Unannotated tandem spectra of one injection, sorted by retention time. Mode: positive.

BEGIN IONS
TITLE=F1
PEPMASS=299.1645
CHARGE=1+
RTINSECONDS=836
56.962 46
69.071 34
69.085 6
87.981 12
119.083 15
129.056 23
140.141 34
163.081 56
167.106 25
195.123 8
197.115 39
203.053 12
205.008 79
205.056 5
214.991 52
215.021 4
220.882 25
220.952 14
223.079 33
223.103 5
234.942 31
239.021 25
262.905 8
271.150 22
281.044 100
281.134 2
END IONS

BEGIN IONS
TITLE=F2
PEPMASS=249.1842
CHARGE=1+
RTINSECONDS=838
57.069 22
58.064 17
95.087 17
95.110 2
140.911 14
147.116 2
171.014 21
184.989 29
185.060 37
198.942 34
204.141 6
213.099 28
213.948 16
213.976 2
217.083 3
217.928 5
249.185 100
END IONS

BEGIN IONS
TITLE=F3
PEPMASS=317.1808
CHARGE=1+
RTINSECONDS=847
57.068 25
101.061 72
101.985 38
111.048 10
129.052 5
140.145 37
149.019 9
149.059 46
153.127 42
168.147 8
200.167 6
203.094 11
224.117 23
229.064 21
230.245 8
233.019 20
241.863 21
249.148 5
252.937 11
252.962 10
253.922 9
256.264 10
260.981 10
261.104 25
261.868 12
263.171 8
264.871 9
272.176 15
281.175 15
285.097 11
285.140 14
299.134 13
299.154 24
299.194 11
302.115 5
317.180 100
END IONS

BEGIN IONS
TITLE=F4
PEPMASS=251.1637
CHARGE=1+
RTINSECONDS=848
84.961 31
88.952 6
109.064 8
128.966 9
131.087 19
135.116 31
135.171 1
142.923 14
142.999 6
144.906 9
172.978 7
173.095 14
177.090 13
177.129 20
185.902 11
185.925 2
186.981 28
187.017 3
187.040 2
187.918 23
189.946 16
196.058 36
197.896 4
200.964 23
201.029 1
204.959 7
204.981 13
205.900 13
207.949 23
214.948 13
215.942 32
218.932 18
224.123 7
251.160 100
END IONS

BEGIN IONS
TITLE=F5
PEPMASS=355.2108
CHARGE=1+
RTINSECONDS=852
109.098 4
150.944 5
153.130 3
163.063 4
165.085 2
172.064 3
179.021 5
216.957 2
217.078 4
227.948 2
235.204 3
243.169 3
258.004 9
258.902 3
290.939 4
291.050 2
304.918 4
323.185 100
334.919 3
337.197 20
355.209 8
END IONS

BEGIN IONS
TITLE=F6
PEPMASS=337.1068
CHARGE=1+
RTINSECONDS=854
67.055 10
80.943 2
89.056 2
90.988 3
178.886 2
245.000 5
254.825 2
268.724 6
286.948 7
291.181 2
298.916 1
315.157 6
337.108 100
END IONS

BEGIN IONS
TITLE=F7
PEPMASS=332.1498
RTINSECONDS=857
149.061 52
170.116 5
288.136 5
297.237 4
300.868 4
300.945 3
315.124 100
315.218 4
315.241 4
332.152 98
END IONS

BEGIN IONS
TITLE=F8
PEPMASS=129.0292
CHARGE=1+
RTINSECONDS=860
56.943 3
57.068 22
68.983 16
69.069 33
70.979 5
71.085 4
73.066 3
75.023 4
79.012 6
81.072 15
89.019 8
90.899 2
97.005 100
100.933 6
END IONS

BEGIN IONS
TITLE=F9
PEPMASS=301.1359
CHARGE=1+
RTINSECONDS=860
57.068 3
69.068 3
80.058 11
84.960 16
111.043 4
111.113 3
127.007 100
127.046 2
158.968 5
179.043 5
190.943 10
195.075 6
205.055 8
215.904 3
223.942 5
232.950 8
236.957 4
236.970 4
237.041 3
241.191 3
250.908 3
254.965 8
255.126 15
264.926 5
268.954 2
283.275 6
END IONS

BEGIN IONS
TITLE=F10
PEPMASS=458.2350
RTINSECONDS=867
102.067 6
106.990 2
119.083 4
146.094 2
235.165 2
324.108 2
325.103 2
375.407 1
415.206 1
420.470 8
425.203 1
426.066 2
426.947 4
427.188 3
435.710 5
439.198 5
440.013 1
441.212 47
441.303 1
442.221 2
454.399 8
458.239 100
END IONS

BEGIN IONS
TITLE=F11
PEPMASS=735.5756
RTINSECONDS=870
146.098 2
184.074 4
350.854 3
591.305 1
601.893 1
656.496 1
694.957 1
712.401 1
721.986 2
728.278 2
733.120 1
733.181 1
735.576 100
END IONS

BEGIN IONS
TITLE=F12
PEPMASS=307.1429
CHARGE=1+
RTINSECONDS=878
57.069 30
59.048 37
80.949 9
84.961 48
84.975 12
95.087 35
113.048 37
117.004 51
121.098 27
143.083 19
160.991 100
183.962 17
203.055 25
205.011 4
205.103 5
224.967 11
226.869 61
228.137 90
228.231 4
240.919 72
240.951 5
243.071 8
243.260 7
251.023 37
256.928 29
274.985 18
280.920 58
289.158 18
307.144 74
END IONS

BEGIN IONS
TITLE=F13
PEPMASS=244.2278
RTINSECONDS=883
83.085 6
85.101 5
95.087 10
109.098 7
121.102 7
135.116 17
151.147 4
152.145 6
153.128 44
191.180 97
208.207 13
209.190 7
226.215 4
244.229 100
END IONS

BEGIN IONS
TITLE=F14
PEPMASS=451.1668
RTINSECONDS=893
64.980 2
146.094 2
193.111 7
195.105 1
199.166 3
279.847 5
279.877 1
282.922 5
314.873 7
340.214 6
372.362 2
374.368 1
377.082 3
377.736 1
386.058 7
395.104 7
400.082 2
407.224 7
407.461 4
407.497 1
413.419 2
419.226 1
420.030 1
432.943 4
434.253 7
435.263 8
447.939 7
451.166 100
END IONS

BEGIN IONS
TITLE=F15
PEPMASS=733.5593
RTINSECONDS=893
87.042 3
184.077 5
210.119 2
232.135 2
311.901 3
339.713 2
528.326 3
588.845 2
617.708 3
642.691 3
644.137 2
645.695 2
654.737 3
684.064 2
686.215 3
687.910 2
703.627 3
704.395 3
711.416 2
715.386 3
717.416 3
718.365 4
724.562 2
727.213 2
730.495 3
733.557 100
END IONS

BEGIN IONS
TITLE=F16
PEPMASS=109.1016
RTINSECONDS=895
67.055 22
79.013 17
81.069 9
88.974 2
90.959 15
109.103 100
END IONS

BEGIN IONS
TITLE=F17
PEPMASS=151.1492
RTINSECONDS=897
84.963 7
86.954 23
88.976 19
95.087 15
107.086 3
109.064 4
118.984 27
119.022 1
122.958 2
133.081 6
151.148 100
END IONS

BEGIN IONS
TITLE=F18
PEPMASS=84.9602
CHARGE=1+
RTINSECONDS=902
56.964 15
84.960 100
END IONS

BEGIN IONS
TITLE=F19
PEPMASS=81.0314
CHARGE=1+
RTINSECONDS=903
60.960 51
62.963 100
END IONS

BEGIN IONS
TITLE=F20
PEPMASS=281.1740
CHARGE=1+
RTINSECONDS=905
81.069 22
86.957 22
125.025 26
133.105 14
152.149 9
169.104 17
199.150 29
199.179 9
212.915 22
222.016 11
230.911 24
233.140 76
233.209 4
239.987 27
249.181 40
265.016 7
281.173 100
END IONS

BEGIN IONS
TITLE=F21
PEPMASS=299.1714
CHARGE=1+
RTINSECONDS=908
57.068 2
85.062 3
92.046 2
133.038 5
163.110 4
183.092 54
197.154 4
203.177 3
210.077 11
211.088 100
211.265 3
220.997 3
228.085 9
239.121 7
253.134 25
253.213 3
265.095 5
268.263 6
END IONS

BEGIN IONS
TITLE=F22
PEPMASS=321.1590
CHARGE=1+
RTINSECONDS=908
57.035 36
92.049 18
107.068 18
107.087 5
161.818 10
182.963 7
206.884 9
228.962 4
232.084 14
246.861 7
253.843 19
259.065 27
277.955 14
289.141 38
289.185 4
307.156 32
309.120 3
321.156 100
END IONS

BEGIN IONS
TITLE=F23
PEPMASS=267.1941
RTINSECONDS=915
135.118 5
171.113 3
218.891 3
220.964 2
230.966 3
234.993 5
235.022 1
235.881 2
267.194 100
END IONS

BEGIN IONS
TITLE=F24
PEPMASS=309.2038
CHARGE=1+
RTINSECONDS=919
73.027 11
74.929 15
95.084 7
109.104 21
111.043 11
160.109 13
176.943 3
183.178 7
193.120 3
203.122 2
230.230 17
241.935 13
258.925 4
258.982 9
263.204 13
267.153 7
277.026 18
277.204 15
286.109 12
286.149 1
291.175 6
309.205 100
END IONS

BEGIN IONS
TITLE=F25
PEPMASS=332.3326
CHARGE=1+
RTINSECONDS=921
58.065 6
91.055 17
240.270 19
332.334 100
END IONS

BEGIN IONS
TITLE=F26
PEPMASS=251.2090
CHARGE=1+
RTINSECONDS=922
81.072 88
84.958 71
85.028 62
144.914 21
144.962 33
160.989 100
161.028 9
161.134 53
168.991 31
186.969 40
214.945 60
218.978 73
218.997 54
END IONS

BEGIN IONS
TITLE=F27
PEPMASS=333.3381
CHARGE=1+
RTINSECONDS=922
58.066 5
91.055 13
92.059 4
240.269 6
241.272 14
333.337 100
END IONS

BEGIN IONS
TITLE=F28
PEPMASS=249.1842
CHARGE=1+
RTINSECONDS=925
57.070 57
121.099 12
137.061 25
137.076 7
147.028 4
193.123 100
193.212 3
195.976 9
230.980 5
249.184 95
END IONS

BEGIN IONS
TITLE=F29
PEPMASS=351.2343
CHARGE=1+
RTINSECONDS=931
81.071 100
85.102 97
91.056 88
93.068 51
100.086 87
109.101 49
123.079 68
123.100 8
125.163 11
127.114 96
134.106 20
151.033 81
156.181 15
175.109 45
189.162 100
204.026 18
206.040 27
263.061 62
287.720 60
295.114 71
305.351 14
313.171 22
319.193 42
333.111 51
333.204 62
333.236 59
334.404 4
END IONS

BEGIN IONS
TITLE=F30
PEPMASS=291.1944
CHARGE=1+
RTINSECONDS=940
55.053 16
173.013 1
195.120 8
215.111 2
227.149 7
235.093 16
240.873 9
243.251 18
249.186 20
259.098 5
291.195 100
END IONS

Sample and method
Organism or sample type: Mus musculus
Acquired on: 6545 Q-TOF LC/MS
Study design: Bronchoalveolar lavage fluid from mice with or without induced acute respiratory distress syndrome (ARDS) was profiled by untargeted LC-MS/MS. ARDS mice received sham, LPS, or engineered extracellular vesicles (IL4 or IL10) treatments, compared with healthy controls.
Sample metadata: material: bronchoalveolar lavage fluid; treatment: ARDS, engineered EVs (IL4); latitude and longitude as deposited: 40.00 N, 83.02 W; extract: chloroform-methanol-water (1:3:1); health: ARDS
Title: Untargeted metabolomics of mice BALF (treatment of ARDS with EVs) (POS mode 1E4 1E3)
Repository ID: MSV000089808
